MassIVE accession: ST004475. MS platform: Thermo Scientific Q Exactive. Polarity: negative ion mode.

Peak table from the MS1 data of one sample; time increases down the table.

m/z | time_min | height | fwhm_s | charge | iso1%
738.508 | 1.49 | 6.2e4 | 16 | - | -
254.939 | 1.49 | 5.5e4 | 20 | - | -
144.992 | 1.49 | 5.2e4 | 11 | - | -
196.073 | 1.49 | 4.4e4 | 7 | - | -
74.988 | 1.49 | 3.5e4 | 12 | - | -
163.840 | 1.50 | 1.9e5 | 21 | - | -
161.045 | 1.50 | 1.2e5 | 24 | - | -
156.998 | 1.50 | 4.3e4 | 14 | - | -
132.993 | 1.51 | 4.4e4 | 12 | - | -
110.899 | 1.51 | 4.2e4 | 26 | - | -
144.075 | 1.51 | 4.0e4 | 15 | - | -
319.056 | 1.51 | 3.8e4 | 5 | - | -
141.071 | 1.52 | 3.3e5 | 14 | - | -
131.035 | 1.53 | 1.4e5 | 24 | - | -
167.038 | 1.53 | 5.2e4 | 5 | - | -
227.023 | 1.54 | 7.9e4 | 16 | - | -
97.965 | 1.54 | 3.5e4 | 7 | - | -
248.973 | 1.55 | 1.0e5 | 16 | - | -
85.974 | 1.55 | 4.2e4 | 12 | - | -
179.842 | 1.55 | 3.7e4 | 3 | - | -
88.015 | 1.55 | 3.1e4 | 8 | - | -
246.008 | 1.56 | 6.2e4 | 18 | - | -
90.019 | 1.56 | 5.6e4 | 14 | - | -
182.046 | 1.56 | 5.5e4 | 12 | - | -
159.030 | 1.56 | 4.7e4 | 12 | - | -
845.566 | 1.56 | 4.2e4 | 12 | - | -
86.997 | 1.56 | 3.2e4 | 5 | - | -
123.045 | 1.56 | 3.1e4 | 22 | - | -
122.061 | 1.56 | 3.0e4 | 6 | - | -
154.881 | 1.56 | 2.8e4 | 18 | - | -
99.009 | 1.57 | 1.1e5 | 18 | - | -
818.527 | 1.57 | 6.0e4 | 14 | - | -
128.933 | 1.57 | 5.0e4 | 12 | - | -
762.508 | 1.57 | 3.9e4 | 11 | - | -
165.067 | 1.57 | 3.6e4 | 4 | - | -
275.046 | 1.58 | 4.9e4 | 12 | - | -
99.020 | 1.58 | 4.4e4 | 20 | - | -
166.018 | 1.58 | 4.2e4 | 12 | - | -
842.548 | 1.58 | 3.3e4 | 6 | - | -
117.976 | 1.59 | 4.2e4 | 15 | - | -
140.036 | 1.59 | 3.9e4 | 23 | - | -
155.046 | 1.59 | 3.8e4 | 11 | - | -
158.090 | 1.59 | 3.5e4 | 15 | - | -
885.549 | 1.60 | 6.1e4 | 14 | - | -
216.981 | 1.60 | 5.2e4 | 18 | - | -
810.529 | 1.60 | 3.1e4 | 6 | - | -
170.082 | 1.60 | 3.1e4 | 5 | - | -
134.945 | 1.61 | 5.4e4 | 14 | - | -
142.991 | 1.61 | 2.9e4 | 5 | - | -
186.114 | 1.61 | 2.8e4 | 5 | - | -
82.954 | 1.62 | 6.3e4 | 15 | - | -
154.934 | 1.62 | 2.9e4 | 8 | - | -
197.720 | 1.64 | 6.5e4 | 4 | - | -
195.724 | 1.64 | 5.2e4 | 7 | - | -
140.964 | 1.65 | 2.4e5 | 5 | - | -
156.963 | 1.65 | 6.2e4 | 27 | - | -
250.001 | 1.65 | 2.9e4 | 15 | - | -
199.954 | 1.65 | 2.9e4 | 18 | - | -
198.954 | 1.67 | 2.9e5 | 24 | - | -
231.077 | 1.67 | 4.9e4 | 20 | - | -
332.059 | 1.67 | 3.5e4 | 12 | - | -
196.073 | 1.67 | 2.9e4 | 14 | - | -
144.030 | 1.67 | 2.8e4 | 8 | - | -
162.906 | 1.68 | 3.9e4 | 11 | - | -
197.958 | 1.69 | 7.5e4 | 23 | - | -
160.908 | 1.70 | 4.4e4 | 9 | - | -
129.006 | 1.71 | 8.1e4 | 29 | - | -
187.861 | 1.71 | 3.7e4 | 13 | - | -
130.889 | 1.72 | 8.3e4 | 14 | - | -
128.892 | 1.72 | 8.1e4 | 24 | - | -
132.993 | 1.72 | 3.2e4 | 17 | - | -
146.966 | 1.73 | 2.0e5 | 14 | - | -
155.911 | 1.76 | 3.1e5 | 9 | 1 | 13
159.905 | 1.76 | 4.5e4 | 8 | - | -
86.025 | 1.76 | 4.2e4 | 12 | - | -
118.005 | 1.76 | 3.2e4 | 22 | - | -
131.014 | 1.76 | 3.1e4 | 12 | - | -
184.927 | 1.80 | 2.4e5 | 9 | 1 | 9
183.931 | 1.80 | 7.2e4 | 9 | - | -
179.842 | 1.80 | 6.0e4 | 14 | - | -
93.021 | 1.80 | 3.8e4 | 19 | - | -
278.938 | 1.80 | 3.1e4 | 14 | - | -
165.041 | 1.81 | 9.8e4 | 10 | - | -
177.845 | 1.81 | 6.4e4 | 14 | - | -
221.842 | 1.81 | 4.0e4 | 15 | - | -
120.988 | 1.81 | 3.3e4 | 4 | - | -
299.829 | 1.82 | 2.8e4 | 10 | - | -
301.826 | 1.82 | 2.8e4 | 10 | - | -
259.816 | 1.83 | 1.3e5 | 17 | - | -
219.845 | 1.83 | 6.0e4 | 16 | - | -
86.025 | 1.83 | 4.1e4 | 12 | - | -
289.087 | 1.84 | 4.4e4 | 7 | - | -
87.003 | 1.84 | 3.1e4 | 15 | - | -
218.031 | 1.86 | 4.9e4 | 8 | - | -
180.067 | 1.86 | 2.9e4 | 15 | - | -
175.965 | 1.86 | 2.9e4 | 11 | - | -
106.041 | 1.87 | 9.6e4 | 18 | - | -
82.030 | 1.87 | 8.9e4 | 51 | - | -
163.988 | 1.87 | 3.8e4 | 8 | - | -
202.958 | 1.87 | 3.0e4 | 9 | - | -
459.327 | 1.88 | 2.2e5 | 11 | 1 | 33
519.348 | 1.88 | 7.2e4 | 8 | - | -
164.984 | 1.88 | 6.8e4 | 10 | - | -
206.942 | 1.88 | 5.4e4 | 12 | - | -
117.929 | 1.88 | 5.2e4 | 9 | - | -
116.004 | 1.88 | 5.2e4 | 10 | - | -
105.961 | 1.88 | 5.1e4 | 26 | - | -
118.001 | 1.88 | 3.7e4 | 8 | - | -
203.946 | 1.88 | 3.4e4 | 6 | - | -
86.997 | 1.88 | 3.4e4 | 16 | - | -
156.060 | 1.88 | 3.3e4 | 9 | - | -
208.991 | 1.88 | 3.1e4 | 14 | - | -
182.003 | 1.88 | 2.8e4 | 10 | - | -
215.051 | 1.89 | 1.9e5 | 9 | - | -
159.939 | 1.89 | 1.6e5 | 14 | - | -
200.961 | 1.89 | 8.3e4 | 9 | - | -
403.264 | 1.89 | 5.4e4 | 8 | - | -
307.078 | 1.89 | 5.0e4 | 6 | - | -
199.964 | 1.89 | 3.9e4 | 8 | - | -
105.046 | 1.89 | 3.9e4 | 11 | - | -
74.940 | 1.89 | 3.6e4 | 23 | - | -
88.015 | 1.89 | 2.8e4 | 13 | - | -
118.918 | 1.90 | 2.2e5 | 6 | - | -
140.976 | 1.90 | 1.5e5 | 9 | - | -
142.973 | 1.90 | 1.4e5 | 8 | - | -
195.976 | 1.90 | 1.2e5 | 7 | - | -
193.979 | 1.90 | 9.1e4 | 8 | - | -
204.942 | 1.90 | 7.3e4 | 7 | - | -
161.936 | 1.90 | 7.1e4 | 11 | - | -
89.970 | 1.90 | 4.4e4 | 8 | - | -
241.156 | 1.90 | 3.3e4 | 9 | - | -
217.035 | 1.90 | 2.8e4 | 8 | - | -
126.905 | 1.91 | 3.2e5 | 30 | - | -
208.986 | 1.91 | 2.8e5 | 6 | - | -
210.983 | 1.91 | 1.1e5 | 6 | - | -
181.135 | 1.91 | 7.1e4 | 14 | - | -
87.973 | 1.91 | 6.0e4 | 10 | - | -
303.233 | 1.92 | 2.4e5 | 4 | - | -
295.264 | 1.92 | 2.3e5 | 2 | - | -
139.998 | 1.92 | 1.9e5 | 3 | - | -
269.249 | 1.92 | 1.8e5 | 3 | - | -
97.066 | 1.92 | 1.8e5 | 6 | - | -
99.045 | 1.92 | 1.6e5 | 10 | - | -
278.995 | 1.92 | 1.3e5 | 2 | - | -
236.096 | 1.92 | 1.3e5 | 3 | - | -
411.179 | 1.92 | 1.1e5 | 2 | - | -
363.203 | 1.92 | 1.0e5 | 7 | - | -
352.213 | 1.92 | 1.0e5 | 2 | - | -
339.291 | 1.92 | 9.8e4 | 2 | - | -
455.205 | 1.92 | 9.7e4 | 2 | - | -
339.200 | 1.92 | 9.3e4 | 9 | - | -
235.182 | 1.92 | 8.6e4 | 2 | - | -
196.011 | 1.92 | 8.5e4 | 8 | - | -
415.174 | 1.92 | 8.3e4 | 4 | - | -
473.216 | 1.92 | 8.2e4 | 4 | - | -
469.221 | 1.92 | 7.9e4 | 2 | - | -
457.221 | 1.92 | 7.8e4 | 2 | - | -
230.103 | 1.92 | 6.7e4 | 2 | - | -
137.061 | 1.92 | 6.4e4 | 11 | - | -
95.050 | 1.92 | 6.3e4 | 7 | - | -
427.174 | 1.92 | 6.3e4 | 2 | - | -
105.017 | 1.93 | 2.9e5 | 4 | - | -
241.073 | 1.93 | 2.9e5 | 3 | - | -
253.145 | 1.93 | 2.8e5 | 4 | - | -
184.098 | 1.93 | 2.6e5 | 3 | - | -
220.147 | 1.93 | 2.6e5 | 2 | - | -
309.171 | 1.93 | 2.4e5 | 2 | - | -
205.035 | 1.93 | 2.4e5 | 3 | - | -
144.046 | 1.93 | 2.4e5 | 4 | - | -
279.233 | 1.93 | 2.4e5 | 3 | - | -
243.009 | 1.93 | 2.2e5 | 4 | - | -
227.202 | 1.93 | 2.1e5 | 4 | - | -
341.137 | 1.93 | 2.1e5 | 3 | - | -
269.140 | 1.93 | 2.0e5 | 2 | - | -
129.020 | 1.93 | 1.9e5 | 3 | - | -
299.259 | 1.93 | 1.9e5 | 2 | - | -
171.066 | 1.93 | 1.9e5 | 3 | - | -
430.390 | 1.93 | 1.9e5 | 3 | - | -
241.145 | 1.93 | 1.8e5 | 2 | - | -
241.218 | 1.93 | 1.8e5 | 2 | - | -
172.041 | 1.93 | 1.8e5 | 3 | - | -
399.179 | 1.93 | 1.7e5 | 3 | - | -
301.166 | 1.93 | 1.5e5 | 3 | - | -
313.100 | 1.93 | 1.5e5 | 2 | - | -
199.134 | 1.93 | 1.5e5 | 3 | - | -
225.008 | 1.93 | 1.5e5 | 2 | - | -
285.207 | 1.93 | 1.4e5 | 2 | - | -
328.169 | 1.93 | 1.4e5 | 2 | - | -
104.021 | 1.93 | 1.4e5 | 4 | - | -
313.239 | 1.93 | 1.4e5 | 2 | - | -
355.153 | 1.93 | 1.3e5 | 2 | - | -
227.165 | 1.93 | 1.3e5 | 2 | - | -
413.195 | 1.93 | 1.3e5 | 2 | - | -
229.145 | 1.93 | 1.3e5 | 2 | - | -
299.150 | 1.93 | 1.2e5 | 3 | - | -
137.072 | 1.93 | 1.2e5 | 2 | - | -
187.134 | 1.93 | 1.2e5 | 2 | - | -
159.103 | 1.93 | 1.2e5 | 3 | - | -
397.164 | 1.93 | 1.1e5 | 2 | - | -
333.111 | 1.93 | 1.1e5 | 2 | - | -
